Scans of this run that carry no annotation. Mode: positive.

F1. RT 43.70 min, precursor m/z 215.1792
83.0971; 277 | 96.1260; 290 | 114.1260; 457 | 120.0521; 271 | 121.1210; 542 |
122.8450; 374 | 131.1560; 295 | 132.0050; 417 | 134.0741; 372 | 145.9830; 381 |
159.0061; 377 | 160.1021; 885 | 188.0291; 999 | 197.8651; 394

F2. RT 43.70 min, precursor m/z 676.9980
95.0810; 61 | 135.1080; 108 | 147.1691; 142 | 161.1380; 140 | 162.1741; 57 |
175.1710; 78 | 243.2341; 57 | 369.4480; 672 | 370.4160; 999 | 426.8070; 78 |
468.8911; 82 | 510.9350; 75 | 525.9431; 56 | 552.9970; 119

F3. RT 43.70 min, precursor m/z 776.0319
384.7570; 307 | 400.8550; 233 | 426.8110; 558 | 441.8000; 388 | 468.9260; 738 |
483.8391; 428 | 510.9640; 999 | 514.8600; 697 | 515.7960; 250 | 542.8431; 691 |
578.9880; 503 | 591.9680; 282 | 606.0710; 635 | 715.9670; 645

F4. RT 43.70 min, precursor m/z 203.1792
69.0070; 178 | 81.0500; 329 | 93.0950; 405 | 95.0980; 999 | 105.0860; 324 |
107.1040; 507 | 109.1251; 548 | 119.0680; 451 | 121.1310; 587 | 133.0760; 499 |
147.0851; 765 | 161.0480; 869 | 175.1730; 178 | 185.1180; 162

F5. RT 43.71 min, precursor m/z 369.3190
69.8830; 140 | 71.8920; 118 | 83.0510; 188 | 97.1010; 229 | 98.0180; 210 |
105.8490; 106 | 107.9960; 231 | 109.8490; 766 | 111.1100; 132 | 111.9910; 186 |
123.8380; 399 | 133.8230; 351 | 135.8190; 999 | 257.3030; 257

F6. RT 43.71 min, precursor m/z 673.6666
135.0470; 48 | 147.0790; 45 | 161.1501; 54 | 175.1770; 32 | 184.0841; 31 |
215.2680; 28 | 243.2170; 33 | 305.2401; 999 | 369.3420; 270 | 381.6980; 38 |
423.7550; 32 | 465.9110; 51 | 522.9741; 40 | 550.0301; 40

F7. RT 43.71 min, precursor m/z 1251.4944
356.7590; 114 | 369.2951; 145 | 412.9590; 133 | 454.8930; 89 | 469.9890; 104 |
496.9301; 185 | 510.9351; 93 | 511.8531; 184 | 538.9500; 174 | 618.9460; 90 |
619.9200; 265 | 620.8890; 999 | 644.8740; 91 | 659.1680; 97

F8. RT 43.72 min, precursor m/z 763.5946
184.1190; 999 | 185.0800; 371 | 186.0160; 251 | 187.1090; 24 | 247.1471; 22 |
370.3541; 29 | 622.3840; 27 | 729.3990; 32 | 763.5880; 119

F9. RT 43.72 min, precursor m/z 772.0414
149.0651; 420 | 167.0530; 316 | 183.9331; 694 | 221.0800; 989 | 221.9601; 526 |
225.1820; 666 | 239.0810; 999 | 295.0800; 331 | 296.0431; 340 | 298.7430; 367 |
299.0630; 427 | 369.1240; 352 | 423.7500; 532 | 507.9231; 595

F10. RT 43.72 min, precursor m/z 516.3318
67.0080; 104 | 85.0321; 262 | 88.0760; 170 | 94.9510; 113 | 119.1601; 999 |
133.0280; 91 | 134.9761; 180 | 153.0161; 109 | 155.1311; 112 | 294.0000; 135 |
327.2400; 551 | 355.2300; 774 | 415.1381; 236 | 498.3591; 110

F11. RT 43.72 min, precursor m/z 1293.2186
123.1491; 56 | 175.1551; 83 | 225.2110; 58 | 257.0930; 111 | 274.2991; 51 |
356.8810; 63 | 369.2120; 999 | 370.3841; 328 | 370.9521; 145 | 527.7210; 94 |
607.9460; 48 | 877.1950; 56 | 915.3330; 50 | 1040.2220; 56

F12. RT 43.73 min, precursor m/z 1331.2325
133.1770; 67 | 147.0231; 87 | 161.1011; 149 | 175.2090; 48 | 203.1620; 48 |
313.1790; 46 | 369.0210; 56 | 369.3900; 999 | 370.3571; 89 | 673.7170; 75 |
674.5571; 127 | 675.6581; 44 | 680.6700; 67 | 681.7000; 103

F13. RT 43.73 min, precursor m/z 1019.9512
80.9130; 254 | 95.0880; 217 | 107.0721; 125 | 109.1430; 219 | 136.0710; 142 |
147.0540; 326 | 149.0920; 195 | 161.0750; 348 | 175.0710; 162 | 243.2181; 119 |
287.2670; 184 | 369.3800; 999 | 370.4510; 939 | 371.2440; 116

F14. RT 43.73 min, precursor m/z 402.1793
99.0731; 999 | 100.0220; 336 | 148.9830; 183 | 171.1500; 231 | 221.0390; 214 |
222.0530; 361 | 225.0300; 547 | 225.9870; 650 | 238.9971; 204 | 240.0361; 312 |
295.1151; 180 | 296.1040; 521 | 300.1230; 373 | 314.0690; 152

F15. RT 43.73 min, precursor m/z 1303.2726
147.0101; 111 | 161.0131; 106 | 201.1770; 81 | 202.9921; 153 | 229.1641; 80 |
243.9230; 66 | 287.1130; 107 | 369.3420; 999 | 370.4000; 438 | 620.9170; 75 |
724.2170; 98 | 781.7920; 83 | 970.1740; 120 | 1012.4160; 96

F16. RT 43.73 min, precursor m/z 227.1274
54.9090; 999 | 55.9350; 427 | 57.0670; 158 | 59.9740; 200 | 70.9770; 131 |
72.9301; 182 | 74.0340; 133 | 81.0160; 86 | 83.0461; 358 | 84.0800; 352 |
95.0231; 189 | 97.1051; 91 | 109.0581; 132 | 186.0010; 108

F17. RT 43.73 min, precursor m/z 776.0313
358.7961; 278 | 386.7750; 454 | 428.8181; 607 | 443.6520; 235 | 469.9730; 234 |
470.9020; 999 | 485.8121; 351 | 512.7930; 668 | 513.1100; 546 | 516.8720; 375 |
544.8590; 592 | 580.8911; 725 | 607.9270; 419 | 718.0770; 662

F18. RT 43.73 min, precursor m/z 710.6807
88.9830; 273 | 243.9531; 246 | 264.3240; 250 | 342.3010; 331 | 366.7310; 329 |
437.3360; 999 | 454.3091; 220 | 523.8160; 262 | 569.5280; 345 | 602.8660; 312 |
605.4330; 231 | 634.4141; 286 | 639.2770; 474 | 649.4010; 383

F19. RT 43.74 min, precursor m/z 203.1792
81.0161; 482 | 95.0731; 716 | 96.1060; 739 | 106.0101; 337 | 108.9850; 676 |
120.0831; 372 | 122.0161; 559 | 132.9891; 270 | 147.0110; 322 | 148.0700; 701 |
162.1520; 999 | 169.1981; 307 | 176.0620; 279 | 186.0740; 466

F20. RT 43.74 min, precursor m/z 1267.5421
149.1180; 307 | 161.1280; 484 | 175.1700; 452 | 356.8160; 634 | 369.4001; 999 |
384.7971; 360 | 398.9050; 343 | 586.9750; 496 | 618.9550; 496 | 619.2590; 452 |
641.0290; 474 | 643.1540; 326 | 684.9691; 446 | 703.2321; 377

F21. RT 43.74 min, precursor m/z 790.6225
86.0420; 40 | 163.9750; 27 | 184.1120; 999 | 185.0800; 166 | 186.0500; 107 |
291.1180; 22 | 649.6440; 29

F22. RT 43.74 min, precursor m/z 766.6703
86.0750; 41 | 88.0000; 120 | 94.9830; 25 | 102.0710; 29 | 124.8480; 20 |
142.0621; 782 | 184.1391; 999 | 264.1670; 22 | 493.3681; 27 | 495.4030; 27 |
625.5310; 87

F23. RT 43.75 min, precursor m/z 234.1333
44.9210; 247 | 55.0770; 145 | 56.9860; 160 | 83.0610; 158 | 88.8971; 137 |
95.0341; 139 | 101.0161; 143 | 111.0820; 457 | 129.1250; 130 | 150.1180; 130 |
154.9821; 730 | 173.0000; 999 | 199.1481; 142 | 217.0980; 976

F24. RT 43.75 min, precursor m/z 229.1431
54.9520; 195 | 69.0401; 350 | 95.0831; 351 | 100.0581; 999 | 104.9860; 202 |
114.0110; 192 | 119.0751; 243 | 121.0920; 259 | 133.1550; 395 | 135.1181; 265 |
145.0610; 234 | 147.0410; 476 | 159.0891; 255 | 173.1360; 371

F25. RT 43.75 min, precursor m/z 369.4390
70.9600; 83 | 94.0100; 125 | 105.9110; 119 | 119.8790; 162 | 123.8520; 396 |
133.8780; 365 | 135.8330; 999 | 259.3061; 384

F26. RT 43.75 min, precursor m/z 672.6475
83.1191; 376 | 148.0240; 390 | 179.1590; 480 | 303.1250; 356 | 352.7391; 351 |
370.3030; 999 | 371.1900; 454 | 372.3830; 930 | 373.2880; 472 | 380.8020; 653 |
396.7500; 428 | 422.8010; 469 | 464.9091; 496 | 479.9011; 441

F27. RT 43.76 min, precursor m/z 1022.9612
81.0870; 280 | 83.0700; 324 | 95.1190; 413 | 108.9330; 332 | 135.1521; 338 |
136.0441; 384 | 146.9490; 287 | 148.1550; 377 | 175.1780; 310 | 180.1961; 279 |
205.1440; 366 | 369.2170; 877 | 370.2960; 999 | 371.4160; 741

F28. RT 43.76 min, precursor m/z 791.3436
86.0950; 30 | 88.0330; 142 | 142.0660; 999 | 184.0390; 351 | 314.3690; 95 |
315.1410; 88 | 775.2590; 58

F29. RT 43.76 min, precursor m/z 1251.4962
161.1160; 195 | 298.9771; 161 | 354.8500; 420 | 369.4170; 173 | 396.7740; 130 |
450.7600; 107 | 452.7461; 107 | 508.8650; 160 | 509.9360; 278 | 536.8101; 333 |
537.1460; 260 | 543.7541; 113 | 577.0021; 188 | 618.9241; 999

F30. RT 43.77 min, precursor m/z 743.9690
184.0551; 744 | 412.7881; 435 | 427.8010; 334 | 454.8980; 741 | 469.7010; 316 |
470.1691; 250 | 496.9400; 969 | 511.7550; 679 | 526.0160; 257 | 538.8251; 999 |
578.6910; 472 | 620.4091; 265 | 620.8770; 912 | 621.2510; 282

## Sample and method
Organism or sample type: Homo sapiens
Acquired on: Orbitrap Eclipse
Preparation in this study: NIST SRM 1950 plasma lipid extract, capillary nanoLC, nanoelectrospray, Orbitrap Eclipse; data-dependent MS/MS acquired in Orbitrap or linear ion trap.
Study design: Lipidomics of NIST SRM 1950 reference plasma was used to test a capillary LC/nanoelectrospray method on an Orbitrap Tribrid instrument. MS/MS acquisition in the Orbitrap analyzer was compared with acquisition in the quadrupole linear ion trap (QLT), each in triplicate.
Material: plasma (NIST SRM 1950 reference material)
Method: MS/MS in quadrupole linear ion trap
Study: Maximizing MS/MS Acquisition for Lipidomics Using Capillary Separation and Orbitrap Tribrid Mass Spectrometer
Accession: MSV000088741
